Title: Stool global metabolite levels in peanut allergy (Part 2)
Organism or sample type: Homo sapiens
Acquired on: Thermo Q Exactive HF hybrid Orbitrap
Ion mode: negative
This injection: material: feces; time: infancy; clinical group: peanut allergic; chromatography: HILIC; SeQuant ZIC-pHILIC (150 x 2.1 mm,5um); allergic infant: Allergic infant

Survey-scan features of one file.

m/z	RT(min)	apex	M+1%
125.035	9.78	5.7e4	-
219.088	9.78	4.9e4	-
210.088	9.81	5.9e4	-
92.021	9.81	5.2e4	-
158.082	9.81	4.9e4	-
513.194	9.81	4.5e4	-
281.248	9.83	1.5e5	-
189.040	9.83	9.8e4	-
373.209	9.83	8.2e4	26
382.081	9.83	6.0e4	-
91.039	9.83	5.8e4	-
339.114	9.83	4.7e4	-
133.013	9.83	4.7e4	-
121.045	9.83	4.2e4	-
501.199	9.86	2.1e5	23
250.096	9.86	1.9e5	30
516.157	9.86	1.8e5	22
361.125	9.86	1.4e5	-
222.985	9.86	1.2e5	-
367.087	9.86	1.1e5	-
74.992	9.86	8.8e4	-
447.099	9.86	8.7e4	-
142.050	9.86	8.3e4	-
345.081	9.86	6.1e4	-
276.120	9.86	5.7e4	-
455.084	9.86	4.5e4	-
291.066	9.88	2.1e5	13
101.023	9.88	2.0e5	-
163.024	9.88	1.7e5	-
100.039	9.88	1.7e5	-
213.088	9.88	9.7e4	-
221.045	9.88	9.2e4	-
191.056	9.88	6.3e4	-
289.104	9.91	1.8e5	-
370.125	9.91	1.5e5	-
222.098	9.91	1.4e5	-
386.130	9.91	1.3e5	-
223.105	9.91	1.2e5	-
578.184	9.91	1.2e5	11
359.121	9.91	1.1e5	-
